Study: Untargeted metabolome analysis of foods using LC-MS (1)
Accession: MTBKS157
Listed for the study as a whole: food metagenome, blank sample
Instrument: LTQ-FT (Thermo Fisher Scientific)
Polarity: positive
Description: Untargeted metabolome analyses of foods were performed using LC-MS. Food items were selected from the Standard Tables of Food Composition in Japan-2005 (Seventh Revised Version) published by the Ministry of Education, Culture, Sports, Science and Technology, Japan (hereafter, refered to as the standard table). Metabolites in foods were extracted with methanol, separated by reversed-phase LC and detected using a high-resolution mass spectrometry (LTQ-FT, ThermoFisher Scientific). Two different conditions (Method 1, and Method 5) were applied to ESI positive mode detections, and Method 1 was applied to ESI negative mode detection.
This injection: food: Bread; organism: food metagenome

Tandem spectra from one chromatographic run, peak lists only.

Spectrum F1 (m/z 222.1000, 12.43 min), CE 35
203.993 (1000)

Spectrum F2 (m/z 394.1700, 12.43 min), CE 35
140.032 (1000)
376.324 (105)
381.734 (34)

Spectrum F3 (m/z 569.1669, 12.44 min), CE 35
347.175 (33)
365.237 (50)
389.237 (560)
390.210 (21)
407.174 (1000)
408.286 (28)
449.268 (23)
509.340 (194)
551.318 (112)

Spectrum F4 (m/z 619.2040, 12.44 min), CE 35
186.778 (27)
277.158 (170)
278.043 (360)
365.115 (1000)
366.263 (244)
457.446 (68)
502.597 (37)
519.276 (113)
530.902 (53)
584.208 (304)
588.384 (137)

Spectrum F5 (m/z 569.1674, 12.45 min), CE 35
347.275 (44)
365.199 (52)
389.177 (529)
407.190 (1000)
408.314 (28)
509.263 (195)
551.381 (113)

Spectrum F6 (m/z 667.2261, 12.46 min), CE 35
324.211 (60)
324.979 (1000)
342.990 (119)
366.353 (79)
413.193 (43)
415.282 (89)
485.672 (164)
486.547 (123)
487.332 (59)
503.199 (131)
504.720 (209)
511.242 (40)
577.217 (184)
613.140 (98)
618.286 (129)
631.495 (125)
648.745 (399)
649.484 (271)

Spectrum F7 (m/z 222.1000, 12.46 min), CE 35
204.006 (1000)

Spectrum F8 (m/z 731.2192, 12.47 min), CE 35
347.284 (40)
365.120 (302)
389.180 (374)
407.282 (56)
509.138 (46)
527.245 (89)
551.266 (1000)
552.306 (48)
569.268 (737)
570.301 (35)
671.271 (177)
713.284 (440)
714.471 (22)

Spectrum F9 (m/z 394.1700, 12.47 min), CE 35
140.020 (1000)
266.121 (22)
376.220 (82)
384.763 (25)

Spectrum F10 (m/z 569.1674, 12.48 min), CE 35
347.145 (57)
365.185 (41)
389.142 (543)
390.256 (38)
407.210 (1000)
408.285 (41)
509.225 (178)
551.348 (97)

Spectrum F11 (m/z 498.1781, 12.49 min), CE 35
277.169 (1000)
280.741 (41)
317.227 (34)
318.196 (47)
327.362 (89)
335.240 (76)
336.172 (107)
365.164 (31)
366.400 (57)
399.919 (21)
405.387 (23)
439.386 (46)
452.519 (22)
454.286 (24)
479.358 (94)
480.230 (97)
486.260 (65)

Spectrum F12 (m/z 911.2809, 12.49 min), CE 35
318.267 (983)
539.676 (629)
569.456 (513)
655.601 (639)
689.321 (352)
748.474 (741)
749.478 (728)
791.095 (1000)
811.573 (260)
850.864 (434)
851.656 (481)
852.654 (380)
864.585 (442)
884.582 (193)

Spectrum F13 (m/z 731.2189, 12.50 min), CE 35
347.159 (70)
365.292 (258)
366.181 (25)
389.215 (392)
407.288 (81)
509.334 (40)
527.346 (131)
551.256 (1000)
552.245 (63)
569.270 (850)
570.404 (79)
671.359 (216)
672.447 (21)
713.324 (387)

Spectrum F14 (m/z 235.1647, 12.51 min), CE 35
117.959 (1000)
131.967 (61)

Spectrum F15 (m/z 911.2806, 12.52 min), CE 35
423.010 (152)
423.984 (124)
569.350 (509)
586.073 (615)
629.203 (378)
638.202 (275)
654.930 (324)
656.901 (1000)
730.784 (102)
749.676 (319)
775.236 (131)
796.007 (491)
812.834 (494)
820.962 (102)
852.212 (248)

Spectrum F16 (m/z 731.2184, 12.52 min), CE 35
347.123 (76)
365.282 (248)
389.200 (454)
407.134 (148)
408.320 (20)
509.573 (39)
527.363 (53)
549.033 (29)
551.287 (946)
552.163 (67)
569.332 (1000)
570.478 (74)
611.197 (21)
671.287 (252)
672.198 (61)
713.358 (400)
714.380 (38)

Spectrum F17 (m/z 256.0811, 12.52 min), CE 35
123.910 (1000)
138.026 (24)

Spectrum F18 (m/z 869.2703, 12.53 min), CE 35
365.081 (34)
453.101 (62)
467.009 (42)
527.087 (1000)
544.405 (90)
596.329 (235)
598.414 (76)
689.388 (250)
705.349 (79)
707.187 (135)
727.954 (55)
732.419 (81)
733.709 (43)
770.422 (63)
808.733 (77)
823.594 (146)
824.677 (43)
851.373 (47)

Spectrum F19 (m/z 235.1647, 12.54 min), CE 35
117.947 (1000)
132.036 (67)

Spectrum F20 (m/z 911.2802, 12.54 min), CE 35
310.774 (517)
364.285 (355)
495.271 (78)
509.426 (313)
559.313 (72)
569.212 (315)
626.701 (126)
730.068 (269)
747.667 (90)
750.663 (143)
753.419 (188)
851.333 (260)
851.966 (141)
867.372 (1000)
881.320 (689)

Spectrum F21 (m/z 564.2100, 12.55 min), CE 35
187.019 (340)
205.002 (291)
324.931 (63)
331.102 (517)
342.884 (46)
349.069 (1000)
366.220 (156)
367.028 (874)
384.724 (181)
393.120 (55)
437.151 (48)
493.180 (77)
510.247 (44)
510.977 (651)
527.780 (77)
528.924 (932)
537.496 (48)
546.619 (279)

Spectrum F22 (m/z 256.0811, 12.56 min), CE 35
123.948 (1000)
237.973 (43)

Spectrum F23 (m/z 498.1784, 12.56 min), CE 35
244.113 (76)
277.118 (1000)
288.945 (21)
290.306 (22)
317.140 (94)
336.291 (42)
361.443 (20)
370.858 (55)
399.124 (43)
407.151 (99)
408.007 (28)
412.803 (50)
479.841 (68)
484.259 (29)
485.190 (58)

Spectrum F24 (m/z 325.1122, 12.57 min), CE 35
126.996 (50)
144.843 (53)
162.907 (110)
171.112 (32)
198.936 (63)
211.162 (25)
212.218 (28)
216.842 (30)
222.850 (42)
246.966 (21)
252.927 (62)
258.783 (137)
268.145 (1000)
269.164 (210)
271.081 (268)
288.996 (966)
307.027 (149)

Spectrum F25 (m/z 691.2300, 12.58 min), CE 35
347.227 (182)
348.154 (207)
349.276 (150)
365.197 (174)
366.258 (200)
509.416 (133)
510.300 (422)
511.198 (201)
527.264 (401)
528.243 (1000)
529.169 (365)
600.214 (327)
601.217 (63)
629.307 (63)
630.427 (169)
631.172 (54)
672.297 (513)
673.339 (231)

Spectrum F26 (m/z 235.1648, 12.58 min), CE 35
117.972 (1000)
132.078 (56)

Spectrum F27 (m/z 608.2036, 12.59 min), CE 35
314.146 (28)
476.193 (1000)

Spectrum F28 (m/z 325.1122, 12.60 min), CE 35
144.890 (59)
162.919 (145)
198.976 (65)
213.109 (28)
216.852 (33)
228.905 (23)
235.022 (24)
241.100 (27)
252.880 (111)
258.735 (250)
268.175 (680)
269.181 (144)
270.978 (237)
289.038 (1000)
307.054 (126)
315.811 (22)

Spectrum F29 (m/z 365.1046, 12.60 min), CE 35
185.028 (322)
203.050 (967)
275.077 (164)
305.165 (311)
347.204 (1000)

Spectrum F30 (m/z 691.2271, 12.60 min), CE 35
347.305 (206)
348.174 (251)
349.087 (262)
365.254 (309)
366.195 (212)
509.492 (186)
510.298 (420)
511.211 (323)
527.230 (366)
528.222 (1000)
529.217 (312)
571.347 (97)
599.302 (79)
600.324 (226)
630.291 (257)
631.285 (125)
672.461 (566)
673.438 (218)
